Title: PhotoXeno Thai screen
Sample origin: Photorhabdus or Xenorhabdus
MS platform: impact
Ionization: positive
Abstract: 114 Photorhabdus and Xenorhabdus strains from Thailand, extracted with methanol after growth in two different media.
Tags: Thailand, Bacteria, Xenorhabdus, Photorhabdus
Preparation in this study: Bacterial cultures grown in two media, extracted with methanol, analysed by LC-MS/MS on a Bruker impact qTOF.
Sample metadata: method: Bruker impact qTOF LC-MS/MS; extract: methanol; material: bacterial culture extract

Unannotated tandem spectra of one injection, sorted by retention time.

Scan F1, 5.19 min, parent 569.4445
100.1102|45
114.0903|75
129.1013|31
142.0862|100
213.1601|30
227.1757|82
287.1952|31
326.2450|70
340.2607|91
342.2697|30
343.2817|33
358.2553|39
379.2445|55
569.4497|80

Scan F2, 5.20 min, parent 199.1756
98.0596|25
100.0734|31
108.0802|16
118.0637|17
124.1104|38
135.0880|16
141.0684|15
153.0663|18
154.0725|100
155.0578|24
155.0801|20
158.0803|16
169.1326|43
197.1283|26

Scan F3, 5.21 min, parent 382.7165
100.1109|33
114.0905|28
118.0675|35
142.0859|36
185.1648|18
213.1606|19
326.2443|24
340.2600|18
341.7701|100
342.2724|56
343.2816|42
344.2845|10
357.2972|39
379.2457|13

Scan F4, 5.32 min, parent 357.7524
100.1108|100
114.0904|55
118.0675|97
128.1063|12
142.0857|45
199.1803|11
213.1618|11
217.1366|14
227.1754|15
230.1970|10
231.1525|11
340.2598|15
343.2810|37
357.7563|25

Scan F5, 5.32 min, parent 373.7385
100.1108|32
114.0904|36
118.0676|100
142.0856|34
199.1803|9
213.1612|7
217.1369|13
227.1760|8
231.1525|15
259.1469|9
262.1692|8
343.2815|6
372.2315|10
373.7422|16

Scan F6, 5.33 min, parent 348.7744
100.1109|100
101.1137|6
114.0904|42
128.1061|21
142.0858|31
156.1013|15
199.1802|16
213.1688|7
227.1753|15
230.1972|11
340.2604|7
343.2816|39
344.2845|7
348.7785|10

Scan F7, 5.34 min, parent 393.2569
100.0745|5
114.0904|19
142.0856|26
159.0920|5
162.0580|29
185.1646|14
199.1441|6
213.1596|23
216.1013|8
300.2275|5
326.2435|41
327.2468|8
357.7563|7
393.2609|100

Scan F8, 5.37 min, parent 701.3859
136.0602|32
196.1344|21
227.1758|20
326.2415|23
327.2433|16
341.7713|55
342.2718|31
343.2822|29
348.0712|20
357.2960|21
696.5503|28
697.3582|28
697.5520|76
701.3911|100

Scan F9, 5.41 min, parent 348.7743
100.1109|100
101.1142|6
114.0904|61
128.1062|19
142.0857|46
156.1015|14
185.1647|7
199.1803|18
213.1616|7
227.1761|20
230.1975|8
340.2608|21
343.2815|28
348.7783|16

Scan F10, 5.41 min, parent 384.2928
100.0746|8
114.0905|52
142.0857|54
185.1646|57
186.1680|6
199.1439|8
213.1607|68
214.1639|7
230.1968|7
278.2212|10
326.2435|100
327.2466|17
329.2656|20
384.2966|22

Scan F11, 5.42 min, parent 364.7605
100.1108|100
102.0662|7
114.0904|29
118.0675|24
124.0809|7
128.1062|14
133.0848|10
142.0857|26
156.1015|11
199.1802|11
227.1758|8
343.2807|8
357.2965|13
364.7637|10

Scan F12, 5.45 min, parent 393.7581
100.0744|29
114.0905|62
118.0675|39
133.0856|63
142.0854|95
144.0767|40
177.1118|25
185.1650|43
199.1443|36
213.1594|61
299.2134|24
326.2436|100
392.2528|98
393.7567|27

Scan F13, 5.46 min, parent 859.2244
136.0611|75
137.0636|4
348.0701|100
349.0728|11
410.0261|3
540.0344|7
859.2273|4

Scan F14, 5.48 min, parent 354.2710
100.1108|59
101.1139|5
114.0904|100
115.0934|7
118.0675|97
128.1061|19
142.0857|40
156.1020|8
185.1651|7
213.1632|9
217.1362|13
227.1777|5
230.1977|5
343.2816|12

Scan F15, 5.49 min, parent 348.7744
100.1108|100
101.1140|6
114.0904|37
128.1063|12
142.0857|31
156.1018|8
185.1646|7
199.1804|11
213.1607|7
227.1766|14
244.2130|5
340.2608|16
343.2815|19
348.7788|12

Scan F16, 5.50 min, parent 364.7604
100.1109|100
114.0904|46
118.0676|87
128.1062|15
142.0857|39
156.1017|12
199.1799|13
227.1766|14
231.1522|17
241.1904|8
343.2813|15
354.2751|8
357.2964|36
364.7642|20

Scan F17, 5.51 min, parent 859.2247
97.0271|3
136.0611|72
137.0638|4
348.0702|100
349.0727|12
410.0271|4
540.0344|8
859.2286|5

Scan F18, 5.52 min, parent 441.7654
133.0845|23
159.0921|14
285.6901|17
312.2215|12
378.7299|100
379.2310|47
379.7350|12
405.2603|87
405.7633|44
427.2543|16
433.2565|60
433.7575|32
434.2569|14
437.2367|19

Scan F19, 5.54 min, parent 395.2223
114.0902|4
118.0678|4
142.0854|5
159.0914|7
188.0706|9
199.1193|3
205.0969|4
244.1616|4
284.2078|3
300.2033|31
300.7045|13
392.2511|5
392.7545|4
393.2429|100

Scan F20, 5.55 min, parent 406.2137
100.1109|6
102.0665|49
111.0713|6
114.0905|8
118.0678|8
124.0801|28
133.0853|100
146.0928|9
155.0989|22
177.1123|33
199.1253|7
221.1391|6
326.2448|8
406.2165|19

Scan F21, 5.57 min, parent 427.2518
133.0854|80
142.0853|34
144.0764|50
166.0900|52
177.1119|31
188.1030|34
193.1331|65
213.1597|35
233.0921|29
326.2439|100
336.2132|34
379.2455|37
425.2215|59
425.7248|32

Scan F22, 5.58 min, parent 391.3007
100.1109|8
114.0906|47
142.0859|44
185.1647|48
199.1807|9
213.1609|53
227.1754|16
230.1973|8
285.2286|12
300.2027|6
326.2438|100
327.2469|16
343.2814|24
391.3051|29

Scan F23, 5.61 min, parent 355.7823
100.1109|100
101.1143|5
114.0906|24
118.0674|7
128.1064|16
142.0858|20
156.1019|12
199.1805|9
213.1955|4
227.1765|9
241.1917|5
343.2816|7
354.2757|8
355.7861|9

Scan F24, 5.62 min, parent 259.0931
96.0807|34
97.0753|37
104.0500|38
112.0838|43
115.0524|37
117.0674|42
123.0550|37
126.1032|37
129.0688|56
130.0652|87
134.9558|100
137.0592|89
159.0914|66
191.0847|93

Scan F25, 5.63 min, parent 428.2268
102.0662|35
114.0906|7
124.0801|31
133.0852|100
146.0925|9
155.0982|23
177.1124|35
199.1258|7
213.1595|9
221.1388|7
326.2434|20
391.3043|16
391.8068|8
428.2299|25

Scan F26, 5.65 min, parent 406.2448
100.1111|16
114.0904|82
118.0676|87
142.0855|100
174.0589|18
185.1645|80
213.1595|82
227.1756|14
301.2145|18
326.2446|89
327.2473|17
343.2825|22
358.2165|27
375.2535|15

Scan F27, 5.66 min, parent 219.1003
103.0535|10
115.0535|11
117.0678|21
128.0479|10
128.0616|12
129.0671|11
130.0647|100
131.0683|10
158.0849|24
178.0343|9
189.0697|11
191.0855|53
192.0926|20
193.0951|10

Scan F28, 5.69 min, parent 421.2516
114.0907|3
118.0675|7
142.0860|7
149.0228|4
159.0921|3
185.1640|4
188.0704|5
205.0974|3
213.1603|4
326.2442|5
328.2158|16
328.7168|6
413.7388|3
421.2563|100

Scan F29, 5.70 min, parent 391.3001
114.0905|77
142.0857|100
143.0889|8
185.1648|46
213.1598|55
227.1759|9
230.1976|8
255.1704|8
285.2285|12
326.2440|81
327.2473|14
340.2594|9
343.2815|31
391.3049|23

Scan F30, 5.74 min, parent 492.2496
99.0432|18
111.0433|21
122.0644|17
133.0859|100
142.0862|12
144.0774|14
155.0701|11
166.0900|9
177.1129|38
221.1368|12
241.1366|9
263.1485|16
326.2427|13
492.2560|36

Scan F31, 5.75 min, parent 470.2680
133.0857|100
142.0861|23
144.0763|63
166.0912|54
177.1120|40
188.1038|38
210.1165|28
232.1292|23
326.2422|24
379.2447|25
461.2630|23
461.7693|20
467.2506|41
467.7547|21

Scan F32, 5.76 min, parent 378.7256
115.0856|2
118.0676|3
159.0921|6
170.0921|2
188.0706|7
205.0973|2
220.1424|6
229.1478|18
233.1625|2
285.6898|33
286.1916|10
286.6931|2
300.2025|3
378.7296|100

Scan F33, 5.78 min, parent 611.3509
111.0427|9
131.0703|7
133.0852|100
155.0702|10
175.0970|8
177.1121|32
195.1222|9
199.0965|6
221.1381|7
239.1494|11
243.1229|6
283.1748|9
287.1497|7
327.2003|7

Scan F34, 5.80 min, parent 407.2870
114.0904|46
118.0676|100
142.0857|66
185.1648|13
213.1596|14
217.1366|47
245.1319|24
285.2291|7
319.2104|7
326.2451|14
343.2817|18
358.2158|41
392.2352|8
407.2897|30

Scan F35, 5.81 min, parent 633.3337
111.0429|8
131.0700|8
133.0853|100
134.0893|6
155.0701|10
175.0960|7
177.1121|32
195.1230|7
221.1383|6
239.1492|8
283.1751|9
287.1486|8
331.1750|7
633.3390|53

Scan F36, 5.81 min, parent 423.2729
114.0905|30
118.0677|100
142.0856|48
213.1601|11
217.1369|44
245.1322|22
326.2438|30
330.2054|24
343.2816|14
358.2162|24
397.2450|18
397.7480|11
421.2387|13
423.2758|33

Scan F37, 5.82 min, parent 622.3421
133.0855|48
177.1119|35
309.1812|19
326.2437|100
405.2610|37
405.7643|28
433.2579|15
439.3281|79
440.3297|20
441.7703|18
481.2581|14
618.3300|18
618.8329|13
622.3450|30

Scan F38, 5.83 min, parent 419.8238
114.0905|34
118.0677|100
142.0859|42
149.0226|18
159.0922|14
217.1367|39
245.1311|29
304.2066|28
326.2429|25
330.2052|14
358.2160|21
397.2459|87
397.7469|50
405.2612|16

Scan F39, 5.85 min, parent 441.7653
312.2216|9
340.2158|4
348.7138|5
405.2610|100
405.7626|44
406.2637|12
411.2614|4
419.7740|5
427.2562|13
427.7576|6
433.2560|67
433.7578|29
434.2590|9
441.7697|6

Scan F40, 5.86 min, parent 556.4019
114.0903|3
142.0858|4
185.1649|13
196.1332|7
213.1599|20
214.1626|2
231.1702|2
326.2438|100
327.2467|16
344.2546|2
439.3274|24
440.3306|7

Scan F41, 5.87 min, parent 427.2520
109.0748|9
118.0679|17
120.0467|9
142.0857|8
159.0916|17
188.0706|22
205.0973|12
256.1114|7
273.1384|13
281.1706|17
337.2127|100
337.7141|42
338.2136|11
397.2457|9

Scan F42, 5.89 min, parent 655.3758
131.0700|7
133.0854|100
175.0964|8
177.1122|33
195.1223|8
221.1386|8
239.1485|7
283.1751|8
326.2442|10
327.2016|9
340.2594|37
341.2634|8
453.3431|51
454.3472|13

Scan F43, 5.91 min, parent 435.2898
118.0677|25
133.0847|22
142.0860|22
143.1174|18
213.1602|34
279.1691|29
320.2375|24
326.2440|48
413.2766|100
413.7783|43
414.2802|16
431.2541|91
431.7545|52
435.2946|24

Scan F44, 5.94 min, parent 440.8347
114.0903|9
142.0857|13
185.1647|21
213.1597|33
230.1977|4
326.2436|100
327.2466|17
334.7628|7
398.2532|17
398.7543|8
422.2549|18
422.7562|8
439.3276|7
440.8384|5

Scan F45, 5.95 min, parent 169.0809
95.0480|3
95.0842|9
98.0354|13
99.0421|2
103.0527|3
105.0441|3
105.0686|10
108.0186|2
109.0281|6
111.0428|2
113.0220|5
126.0303|100
127.0374|21
133.0640|3

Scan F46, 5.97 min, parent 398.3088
100.1109|28
114.0905|76
142.0856|100
156.1019|14
185.1649|41
199.1803|25
213.1598|41
227.1761|29
306.2217|13
326.2445|65
340.2596|41
343.2820|23
357.2970|13
398.3124|29

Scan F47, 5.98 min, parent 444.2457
114.0905|10
142.0857|15
185.1646|23
213.1600|34
230.1975|6
326.2439|100
327.2467|18
334.7615|8
398.2527|12
422.2546|13
423.2591|6
439.3290|7
440.8396|5
442.3495|16

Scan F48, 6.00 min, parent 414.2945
114.0907|4
118.0676|7
129.0693|5
134.0264|9
142.0858|5
157.0645|100
158.0680|15
276.0692|3
278.0845|6
300.2029|4
321.2265|4
392.2531|3
393.2430|13
393.7447|6

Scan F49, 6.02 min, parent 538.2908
102.0664|29
124.0798|22
131.0691|6
133.0854|100
146.0925|14
155.0986|33
168.1060|7
177.1124|51
199.1253|23
221.1387|18
243.1517|13
265.1647|8
326.2445|4
538.2983|9

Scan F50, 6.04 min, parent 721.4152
113.0586|6
131.0696|8
133.0853|100
134.0885|6
155.0699|6
175.0962|6
177.1122|36
195.1230|5
221.1382|8
239.1487|6
283.1749|6
327.2009|6
331.1752|5
371.2275|6

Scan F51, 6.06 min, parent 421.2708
109.0747|1
126.1018|1
149.0226|1
159.0919|3
188.0705|4
205.0971|3
238.1554|2
253.1664|1
255.1813|2
272.1933|2
328.2344|21
328.7359|7
329.2375|2
421.2738|100

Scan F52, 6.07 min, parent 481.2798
131.0692|6
133.0849|100
135.0733|6
151.0952|6
177.1119|39
195.1223|13
221.1385|15
239.1488|12
283.1738|7
371.2252|8
415.2530|9
477.2733|17
477.7748|20
478.2758|8

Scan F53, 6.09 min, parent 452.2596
118.0675|45
142.0855|29
213.1588|23
217.1382|22
245.1318|17
326.2433|77
337.2294|20
358.2162|39
430.2693|100
430.7706|53
431.2650|43
431.7600|18
442.3503|18
452.2637|17

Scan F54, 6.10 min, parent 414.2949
100.1111|14
114.0903|50
118.0674|100
142.0857|62
149.0223|17
157.0645|23
213.1599|14
217.1367|42
227.1743|17
340.2591|21
343.2809|14
358.2151|31
372.2312|15
414.2987|41

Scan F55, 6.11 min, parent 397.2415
110.0590|60
114.0904|22
120.0800|6
134.0804|15
142.0858|32
146.0807|100
147.0841|7
185.1644|6
199.1806|10
227.1758|15
267.1379|7
326.2448|11
340.2602|22
343.2815|8

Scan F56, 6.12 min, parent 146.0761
97.0515|8
98.0589|33
99.0668|29
100.0743|60
103.0533|24
104.0570|8
105.0698|11
106.9997|15
109.0525|8
110.0594|100
111.0436|11
116.0588|8
118.0614|25
134.9202|8

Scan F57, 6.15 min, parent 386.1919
110.0590|100
111.0431|10
111.0622|6
128.0699|6
146.0806|65
147.0836|4
163.0753|3
212.0830|2
241.1221|15
242.1254|2

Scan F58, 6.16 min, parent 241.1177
103.0530|19
105.0688|18
107.0482|50
135.0438|40
135.0799|19
152.0615|23
163.0754|24
165.0700|35
167.0856|24
194.0723|17
195.0795|19
211.0752|47
212.0829|100
213.0898|32

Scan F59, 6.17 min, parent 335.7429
114.0898|25
129.1010|39
130.0846|33
142.0864|37
147.1122|69
149.0708|16
171.1492|100
185.1649|72
199.1429|36
213.1599|59
259.1447|85
260.1456|17
260.1971|62
261.2013|14

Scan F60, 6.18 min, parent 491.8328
118.0670|14
133.0853|22
177.1122|13
185.1283|47
188.0914|27
213.1582|15
256.2021|12
275.1700|14
284.1975|21
326.2464|12
379.2449|14
388.2544|23
465.2389|13
491.8371|100
